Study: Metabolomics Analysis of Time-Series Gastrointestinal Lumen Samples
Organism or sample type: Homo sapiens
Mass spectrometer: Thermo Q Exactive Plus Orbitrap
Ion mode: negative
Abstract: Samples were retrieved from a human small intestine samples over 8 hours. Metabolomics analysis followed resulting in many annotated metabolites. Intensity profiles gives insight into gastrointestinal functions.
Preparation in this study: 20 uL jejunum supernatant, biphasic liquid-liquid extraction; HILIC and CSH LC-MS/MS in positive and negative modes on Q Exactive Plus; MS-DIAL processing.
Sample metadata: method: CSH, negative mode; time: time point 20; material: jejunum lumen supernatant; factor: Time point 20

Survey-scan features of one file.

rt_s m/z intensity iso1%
761 213.9250 5.5e5 -
761 294.9860 4.2e5 -
761 145.0855 3.9e5 -
761 322.0212 3.7e5 -
761 312.0125 3.6e5 -
761 173.1168 3.6e5 -
761 270.9418 3.3e5 -
761 134.0457 3.1e5 -
761 220.0190 3.0e5 -
761 285.9992 2.7e5 -
761 240.9775 2.2e5 -
761 266.9623 1.9e5 -
761 305.9860 1.9e5 -
761 198.0467 1.6e5 -
761 199.0441 1.5e5 -
761 266.0459 1.5e5 -
761 175.0963 1.4e5 -
761 272.9388 1.3e5 -
761 433.3166 8.3e4 -
761 216.9329 6.7e4 -
761 116.9270 5.4e5 -
761 215.0035 4.3e5 -
761 348.9650 3.7e5 -
761 272.0951 3.7e5 -
761 262.0202 3.5e5 -
761 297.9971 2.4e5 -
761 273.9780 2.4e5 -
761 240.1050 2.0e5 -
761 258.0788 1.9e5 -
761 226.0534 1.6e5 -
761 183.0317 1.6e5 -
762 262.9753 5.9e5 -
762 171.0261 4.8e5 -
762 155.0003 4.7e5 -
762 142.9946 4.3e5 -
762 176.9589 4.0e5 -
762 494.9688 3.9e5 -
762 430.9679 3.8e5 -
762 576.9712 3.8e5 -
762 448.9955 3.7e5 -
762 389.0048 3.6e5 -
762 202.9861 3.3e5 -
762 512.9707 3.3e5 -
762 364.9773 3.2e5 -
762 412.9655 2.7e5 -
762 369.9961 2.6e5 -
762 564.9868 2.5e5 -
762 284.9897 2.0e5 -
762 332.0499 1.8e5 -
762 302.0875 1.4e5 -
762 403.0198 6.8e5 -
762 317.9754 6.2e5 -
762 256.0821 6.0e5 -
762 444.9836 5.6e5 -
762 321.0171 4.8e5 -
762 754.9930 4.7e5 -
762 194.9874 4.2e5 -
762 154.9947 3.9e5 -
762 526.9860 3.4e5 -
762 218.0053 2.9e5 -
762 366.9924 2.5e5 -
762 125.0416 1.9e5 -
763 577.0079 6.8e5 -
763 675.0222 6.1e5 -
763 757.0245 5.5e5 -
763 579.0036 5.4e5 -
763 480.9850 5.1e5 -
763 398.9816 5.0e5 -
763 642.9798 4.1e5 -
763 743.0098 3.7e5 -
763 562.9887 3.6e5 -
763 300.1255 1.3e5 -
763 201.0242 1.1e5 -
763 330.9989 6.2e5 -
763 263.0117 5.9e5 -
763 316.9773 5.3e5 -
763 181.0080 4.5e5 -
763 492.9891 3.9e5 -
763 410.9860 3.8e5 -
763 304.2069 3.7e5 -
763 560.9766 3.4e5 -
763 482.9835 3.3e5 -
763 429.0132 2.6e5 -
763 332.9948 1.4e5 -
763 400.9767 1.3e5 -
764 497.0008 4.0e5 -
764 269.0875 3.8e5 -
764 351.0825 2.3e5 -
764 147.9450 9.8e4 -
764 344.1344 4.4e5 -
764 114.9347 3.6e5 -
764 347.0100 2.5e5 -
764 135.0344 2.2e5 -
764 141.0471 3.8e5 -
764 123.9005 2.2e5 -
764 186.0381 2.1e5 -
765 116.9329 2.6e5 -
765 264.0156 1.7e5 -
765 212.9261 1.6e5 -
765 266.0113 1.1e5 -
766 143.9899 1.9e5 -
766 144.0263 1.0e5 -
767 215.0814 1.1e5 -
767 198.8960 1.7e5 -
767 411.0227 1.0e5 -
768 227.2007 8.6e4 -
768 212.0140 6.7e5 -
768 328.9834 1.8e5 -
768 220.9909 1.6e5 -
768 243.9523 1.3e5 -
769 157.9692 1.9e5 -
769 137.0258 1.2e5 -
769 213.0891 1.4e5 -
770 140.9996 6.4e5 5
770 292.8906 1.0e5 -
770 286.9730 9.6e4 -
770 215.0670 6.5e4 -
771 139.0055 1.3e5 -
772 196.9005 1.5e5 -
772 211.2270 1.6e5 -
773 211.2230 9.5e4 -
774 522.9507 1.0e5 -
775 211.0662 9.9e4 -
776 135.0343 1.9e5 -
776 137.0260 1.2e5 -
777 212.1268 5.7e5 -
777 279.2319 9.6e4 -
778 272.8825 1.3e5 -
